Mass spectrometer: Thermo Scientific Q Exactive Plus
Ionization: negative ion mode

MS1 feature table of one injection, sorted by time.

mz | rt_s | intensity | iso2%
305.0815 | 254 | 1.1e5 | -
176.0388 | 255 | 3.6e5 | -
302.1359 | 255 | 1.2e5 | -
339.0657 | 255 | 9.0e4 | -
281.0893 | 255 | 1.2e5 | -
225.0883 | 256 | 1.1e6 | -
239.0135 | 256 | 1.3e5 | -
279.0849 | 257 | 8.3e5 | -
230.9970 | 257 | 1.8e5 | -
329.1832 | 257 | 1.9e5 | -
161.0820 | 258 | 8.7e5 | -
272.1618 | 259 | 2.4e5 | -
365.1355 | 259 | 1.0e5 | -
302.1722 | 260 | 1.2e5 | -
300.0548 | 260 | 1.2e5 | -
316.1878 | 261 | 9.7e4 | -
274.0392 | 262 | 5.7e5 | 4
321.0584 | 262 | 2.8e5 | 9
211.0606 | 262 | 1.7e5 | -
207.0333 | 263 | 4.9e5 | 5
343.0967 | 263 | 3.2e5 | -
261.0075 | 263 | 1.7e5 | -
287.9939 | 264 | 1.0e5 | -
371.1757 | 264 | 9.9e4 | -
229.1558 | 264 | 8.9e5 | -
239.1039 | 264 | 1.0e5 | -
472.1584 | 265 | 7.4e5 | 4
254.0672 | 265 | 1.4e5 | -
727.1942 | 265 | 1.3e5 | 13
194.0459 | 265 | 9.6e4 | -
344.1826 | 265 | 2.1e5 | -
167.0350 | 266 | 2.7e5 | -
302.1358 | 266 | 1.6e5 | -
240.0515 | 266 | 1.4e5 | -
158.0822 | 267 | 9.6e5 | -
272.0236 | 267 | 2.0e5 | -
315.0655 | 267 | 9.9e4 | -
749.8105 | 267 | 8.6e4 | -
246.0078 | 268 | 5.8e5 | 4
227.1039 | 268 | 1.8e5 | -
233.1030 | 268 | 9.9e4 | -
259.1300 | 268 | 7.1e5 | -
189.0769 | 268 | 2.2e5 | -
342.0877 | 268 | 1.1e5 | -
221.0932 | 269 | 8.7e5 | -
175.0613 | 269 | 6.7e5 | -
284.1252 | 269 | 2.8e5 | -
305.0337 | 269 | 2.0e5 | -
202.0722 | 269 | 1.3e5 | -
346.1620 | 269 | 1.1e6 | 2
249.0076 | 269 | 2.4e5 | -
188.0929 | 269 | 2.2e5 | -
204.0303 | 270 | 3.8e5 | -
310.0934 | 270 | 1.3e5 | -
359.1393 | 270 | 1.1e5 | -
183.0300 | 271 | 5.1e5 | -
316.1514 | 271 | 3.0e5 | -
629.1836 | 271 | 1.0e5 | -
328.1879 | 271 | 8.6e4 | -
271.0704 | 271 | 3.4e5 | -
429.1542 | 271 | 3.1e5 | -
116.0505 | 271 | 2.8e5 | -
204.0803 | 271 | 1.5e5 | -
272.0601 | 271 | 1.1e5 | -
665.1814 | 271 | 1.1e5 | -
431.2297 | 271 | 1.0e5 | -
142.0662 | 271 | 8.9e4 | -
303.0180 | 272 | 1.1e6 | 5
249.0882 | 272 | 3.6e5 | -
117.0557 | 272 | 2.5e5 | -
323.1349 | 272 | 2.2e5 | -
385.1407 | 272 | 2.0e5 | -
391.2087 | 272 | 2.0e5 | -
255.0512 | 272 | 1.5e5 | -
349.0130 | 272 | 1.3e5 | -
357.0208 | 272 | 9.1e4 | -
249.1237 | 272 | 1.6e5 | -
99.0451 | 272 | 8.7e4 | -
330.1671 | 273 | 8.4e5 | -
272.1618 | 273 | 1.1e5 | -
135.0451 | 274 | 3.9e5 | -
363.1086 | 274 | 3.6e5 | -
163.0401 | 274 | 3.5e5 | -
249.0381 | 274 | 1.5e5 | -
409.1980 | 274 | 1.3e5 | -
385.0905 | 274 | 1.1e5 | -
266.0284 | 274 | 9.8e4 | -
172.9914 | 274 | 1.1e6 | 4
208.0615 | 275 | 1.7e5 | -
293.1508 | 275 | 1.1e5 | -
284.1616 | 275 | 9.7e4 | -
270.0621 | 275 | 3.6e5 | -
235.1088 | 276 | 1.9e5 | -
418.0990 | 276 | 1.7e5 | -
355.1038 | 276 | 9.6e4 | -
285.0616 | 276 | 9.4e4 | -
265.1194 | 277 | 9.0e4 | -
94.0298 | 278 | 9.6e5 | -
265.0930 | 278 | 1.6e5 | -
258.0442 | 279 | 2.2e5 | -
221.0681 | 279 | 1.8e5 | -
285.0188 | 279 | 4.2e5 | 4
275.0233 | 279 | 1.9e5 | -
723.2928 | 280 | 1.0e6 | 9
279.0987 | 280 | 3.7e5 | -
389.1931 | 280 | 1.2e5 | -
740.2831 | 280 | 8.7e4 | -
275.0650 | 281 | 1.9e5 | -
295.1399 | 281 | 1.3e5 | -
507.1735 | 281 | 1.2e5 | -
316.1515 | 281 | 1.2e5 | -
529.1555 | 281 | 1.0e5 | -
353.0081 | 281 | 1.0e5 | -
560.0847 | 281 | 9.3e4 | -
216.1242 | 281 | 9.0e4 | -
324.0232 | 281 | 3.7e5 | 9
291.0986 | 281 | 1.2e5 | -
332.1617 | 282 | 2.7e5 | -
230.0130 | 282 | 1.9e5 | -
289.0390 | 282 | 9.5e4 | -
259.1301 | 283 | 4.3e5 | -
227.9974 | 283 | 1.3e5 | -
186.0232 | 284 | 1.0e5 | -
315.0658 | 284 | 2.2e5 | -
452.2152 | 285 | 4.9e5 | 3
293.1145 | 285 | 3.8e5 | -
222.0773 | 286 | 7.4e5 | -
267.0988 | 286 | 5.3e5 | -
451.1383 | 286 | 1.6e5 | -
232.0828 | 286 | 1.0e5 | -
291.0182 | 286 | 1.2e5 | -
436.1684 | 286 | 9.7e5 | 4
297.0731 | 287 | 1.6e5 | -
294.1462 | 287 | 1.3e5 | -
342.1670 | 287 | 1.1e5 | -
247.1089 | 287 | 1.1e5 | -
450.1454 | 288 | 4.5e5 | -
297.0663 | 288 | 2.8e5 | -
513.1411 | 288 | 1.6e5 | -
391.2088 | 288 | 1.2e5 | -
367.1622 | 288 | 1.2e5 | -
229.1559 | 289 | 5.7e5 | -
591.2479 | 289 | 1.8e5 | -
447.0604 | 290 | 1.2e5 | -
248.0600 | 291 | 1.1e5 | -
350.0918 | 291 | 9.7e4 | -
222.9975 | 291 | 9.3e4 | -
232.1192 | 292 | 1.0e6 | -
241.0720 | 292 | 6.8e5 | -
112.9856 | 292 | 6.2e5 | -
295.1148 | 292 | 2.7e5 | -
189.0770 | 292 | 2.4e5 | -
261.0076 | 293 | 3.9e5 | -
188.0355 | 293 | 6.0e5 | -
239.9974 | 293 | 2.4e5 | 5
176.0354 | 293 | 2.3e5 | -
227.1039 | 293 | 1.8e5 | -
144.0455 | 293 | 1.6e5 | -
472.2453 | 294 | 8.1e5 | 4
294.0709 | 294 | 2.7e5 | 9
535.2413 | 294 | 2.6e5 | 7
441.1754 | 294 | 1.6e5 | -
419.1938 | 294 | 1.3e5 | -
309.1094 | 294 | 1.1e5 | -
210.0908 | 294 | 9.5e4 | -
355.0237 | 294 | 9.3e4 | -
277.0806 | 295 | 2.6e5 | -
163.0435 | 295 | 1.3e5 | -
327.0723 | 295 | 1.1e5 | -
299.0773 | 295 | 1.1e5 | -
216.0878 | 296 | 1.9e5 | -
168.0303 | 296 | 3.3e5 | -
109.0294 | 296 | 1.5e5 | -
630.3470 | 296 | 1.3e5 | -
448.1097 | 297 | 2.4e5 | -
385.1142 | 297 | 1.7e5 | -
312.1091 | 297 | 1.2e5 | -
270.0809 | 299 | 9.6e4 | -
371.0445 | 299 | 1.7e5 | -
357.0832 | 299 | 1.5e5 | -
336.1204 | 299 | 1.1e5 | -
240.0517 | 300 | 1.2e5 | -
293.1008 | 300 | 3.1e5 | -
225.0771 | 301 | 3.2e5 | -
266.1037 | 301 | 9.6e4 | -
258.9921 | 301 | 6.6e5 | 5
405.2244 | 301 | 2.9e5 | -
418.0995 | 301 | 1.1e5 | -
425.1932 | 301 | 9.0e4 | -
261.0077 | 302 | 6.7e5 | 4
330.0292 | 302 | 5.3e5 | 5
362.0378 | 302 | 1.1e5 | -
943.4248 | 302 | 9.1e4 | -
343.0969 | 303 | 3.4e5 | -
233.0127 | 304 | 1.6e5 | -
323.1250 | 304 | 1.2e5 | -
223.1090 | 305 | 9.7e5 | -
161.0820 | 305 | 2.9e5 | -
358.0603 | 305 | 1.0e5 | -
138.0561 | 305 | 4.9e5 | -
245.0603 | 305 | 1.3e5 | -
451.1359 | 306 | 2.5e5 | -
341.1466 | 306 | 1.4e5 | -
242.0130 | 306 | 1.3e5 | -
182.0460 | 306 | 1.3e5 | -
305.0338 | 308 | 8.5e5 | 4
93.0346 | 308 | 4.9e5 | -
263.1403 | 308 | 1.8e5 | -
284.1254 | 309 | 4.4e5 | -
241.0179 | 309 | 3.7e5 | -
128.0177 | 309 | 3.1e5 | -
369.1780 | 309 | 1.2e5 | -
362.0377 | 309 | 1.2e5 | -
153.0195 | 309 | 7.1e5 | -
293.1145 | 309 | 6.7e5 | -
305.0782 | 310 | 8.0e5 | -
293.1012 | 310 | 4.0e5 | -
245.0128 | 310 | 3.0e5 | -
241.1085 | 310 | 1.7e5 | -
235.0826 | 310 | 1.1e5 | -
257.1399 | 310 | 9.4e4 | -
252.0881 | 311 | 1.9e5 | -
211.0614 | 312 | 3.6e5 | -
356.1465 | 312 | 1.5e5 | -
293.1510 | 312 | 1.5e5 | -
223.0612 | 313 | 2.0e5 | -
339.1662 | 313 | 1.1e5 | -
258.0444 | 313 | 2.8e5 | -
180.0668 | 313 | 1.1e5 | -
309.1194 | 314 | 1.8e5 | -
369.0288 | 314 | 1.5e5 | -
318.1098 | 314 | 8.9e4 | -
745.2840 | 315 | 1.3e5 | -
569.2946 | 315 | 1.2e5 | -
242.9971 | 316 | 3.4e5 | 4
246.0444 | 316 | 1.0e5 | -
385.0601 | 316 | 8.8e4 | -
259.0726 | 317 | 1.1e5 | -
243.1715 | 317 | 4.6e5 | -
316.1514 | 317 | 2.7e5 | -
379.1473 | 317 | 1.0e5 | -
291.0181 | 319 | 3.1e5 | 5
342.1672 | 319 | 1.0e5 | -
275.0232 | 319 | 9.1e5 | 4
305.0780 | 319 | 8.0e5 | -
168.0303 | 319 | 3.4e5 | -
124.0404 | 319 | 1.2e5 | -
417.1039 | 319 | 9.8e4 | -
285.0440 | 320 | 1.7e5 | -
284.1617 | 320 | 1.5e5 | -
367.1036 | 320 | 1.0e5 | -
254.0491 | 320 | 9.9e4 | -
206.0460 | 320 | 6.5e5 | -
289.0806 | 320 | 1.8e5 | -
269.0417 | 320 | 9.9e4 | -
260.1042 | 321 | 2.7e5 | -
567.2771 | 322 | 1.3e5 | -
188.0930 | 323 | 2.8e5 | -
357.0832 | 323 | 8.9e4 | -
293.1509 | 324 | 4.2e5 | -
190.0511 | 324 | 8.8e4 | -
324.1090 | 325 | 4.9e5 | -
169.9919 | 325 | 3.4e5 | -
126.0019 | 325 | 3.0e5 | -
215.0828 | 325 | 1.7e5 | -
328.1515 | 325 | 1.5e5 | -
253.1084 | 325 | 1.0e5 | -
316.1879 | 325 | 1.0e5 | -
112.9856 | 326 | 7.1e5 | -
363.1087 | 326 | 4.1e5 | -
137.0608 | 326 | 3.2e5 | -
227.0562 | 326 | 2.4e5 | -
249.0382 | 326 | 1.9e5 | -
311.1139 | 326 | 1.8e5 | -
135.0452 | 326 | 1.7e5 | -
244.0464 | 326 | 1.6e5 | -
330.2035 | 326 | 8.7e4 | -
196.0252 | 327 | 8.8e5 | -
286.1774 | 327 | 3.2e5 | -
152.0353 | 327 | 2.4e5 | -
811.4793 | 327 | 1.6e5 | -
108.0454 | 327 | 1.2e5 | -
220.0616 | 327 | 1.2e5 | -
933.9762 | 327 | 1.1e5 | -
327.1088 | 327 | 1.1e5 | -
358.1986 | 327 | 1.6e5 | -
234.0808 | 327 | 1.3e5 | -
473.2120 | 327 | 1.1e5 | -
193.0503 | 328 | 2.4e5 | -
261.0882 | 328 | 2.0e5 | -
679.2387 | 328 | 1.8e5 | -
468.2199 | 329 | 5.7e5 | 5
447.0602 | 330 | 3.7e5 | -
342.1307 | 330 | 1.7e5 | -
151.0401 | 330 | 1.2e5 | -
308.1617 | 330 | 2.1e5 | -
181.0144 | 330 | 1.1e5 | -
289.0025 | 331 | 3.6e5 | 4
298.1410 | 331 | 9.9e4 | -
121.0295 | 332 | 5.8e5 | -
421.0448 | 332 | 2.1e5 | -
630.2564 | 332 | 9.1e4 | -
344.1829 | 332 | 4.7e5 | -
343.1988 | 332 | 2.7e5 | -
332.1255 | 332 | 9.8e4 | -
632.1588 | 332 | 9.5e4 | -
341.0881 | 332 | 9.1e4 | -
320.1618 | 333 | 2.2e5 | -
383.1573 | 333 | 1.9e5 | -
327.0723 | 333 | 1.6e5 | -
263.1403 | 333 | 1.5e5 | -
259.1301 | 333 | 1.2e5 | -
423.2251 | 333 | 1.0e5 | -
315.0548 | 333 | 9.8e4 | -
259.0726 | 334 | 1.6e5 | -
159.0663 | 335 | 9.3e5 | -
243.1714 | 335 | 5.8e5 | -
508.2219 | 335 | 2.7e5 | 24
878.5278 | 335 | 1.1e5 | -
178.0511 | 336 | 8.4e5 | -
741.3876 | 336 | 1.1e5 | -
112.9857 | 336 | 6.8e5 | -
261.1247 | 336 | 5.3e5 | -
331.1309 | 336 | 4.3e5 | -
267.1290 | 336 | 2.8e5 | -
316.1878 | 336 | 2.1e5 | -
195.1139 | 336 | 1.5e5 | -
447.0604 | 337 | 1.6e5 | -
94.0297 | 338 | 8.1e5 | -
236.0929 | 338 | 4.1e5 | -
358.1985 | 338 | 1.6e5 | -
375.1312 | 338 | 1.1e5 | -
143.0714 | 338 | 3.9e5 | -
308.0865 | 338 | 3.5e5 | -
291.0964 | 338 | 3.4e5 | -
366.1670 | 338 | 2.7e5 | -
447.2249 | 338 | 2.5e5 | -
469.2069 | 338 | 2.2e5 | -
224.1064 | 338 | 1.2e5 | -
369.0391 | 338 | 1.0e5 | -
203.0927 | 338 | 9.9e4 | -
326.0995 | 339 | 2.0e5 | -
211.0250 | 339 | 5.8e5 | -
383.1925 | 339 | 1.1e5 | -
233.0070 | 340 | 2.0e5 | -
305.0703 | 340 | 1.2e5 | -
249.9972 | 341 | 1.0e5 | -
324.1092 | 341 | 9.2e4 | -
245.0127 | 341 | 2.6e5 | 4
286.1775 | 341 | 1.5e5 | -
270.9921 | 341 | 1.3e5 | -
391.1375 | 341 | 2.8e5 | -
401.2044 | 341 | 9.1e4 | -
353.1458 | 342 | 1.1e5 | -
730.8434 | 342 | 9.6e4 | -
355.1514 | 343 | 3.6e5 | -
161.0821 | 343 | 1.1e5 | -
300.1931 | 343 | 1.6e5 | -
297.0983 | 343 | 9.8e4 | -
318.1099 | 343 | 9.4e4 | -
358.0606 | 344 | 1.6e5 | -
371.0915 | 344 | 1.1e5 | -
135.0453 | 344 | 1.1e5 | -
399.1888 | 344 | 1.0e5 | -
242.0310 | 344 | 8.8e4 | -
275.1440 | 345 | 1.2e5 | -
250.1089 | 345 | 3.0e5 | -
769.2276 | 345 | 2.9e5 | 10
369.0290 | 347 | 4.9e5 | 3
367.1039 | 347 | 9.1e5 | 3
385.0604 | 348 | 5.4e5 | 3
241.1199 | 348 | 1.1e5 | -
344.1832 | 348 | 5.6e5 | -
285.1937 | 348 | 9.7e4 | -
271.0829 | 349 | 1.9e5 | -
264.0917 | 349 | 1.0e5 | -
251.1155 | 349 | 1.0e5 | -
363.1204 | 350 | 2.5e5 | -
279.1089 | 350 | 2.0e5 | -
315.1931 | 350 | 1.2e5 | -
396.1416 | 350 | 9.9e4 | -
325.0729 | 350 | 2.3e5 | -
248.1408 | 350 | 1.7e5 | 6
382.1261 | 351 | 1.0e5 | -
153.0195 | 351 | 2.2e5 | -
225.0408 | 352 | 4.6e5 | -
145.0661 | 352 | 1.0e5 | -
137.0245 | 353 | 6.3e5 | -
209.0458 | 353 | 3.8e5 | -
287.0235 | 353 | 3.2e5 | -
158.0824 | 353 | 1.8e5 | -
170.0825 | 353 | 1.1e5 | -
263.0234 | 354 | 2.2e5 | -
421.1369 | 355 | 6.2e5 | 3
438.1270 | 355 | 2.4e5 | -
375.1314 | 355 | 1.5e5 | -
543.2400 | 355 | 1.2e5 | -
255.0888 | 355 | 9.1e4 | -
157.0508 | 355 | 1.8e5 | -
332.0636 | 356 | 1.8e5 | 10
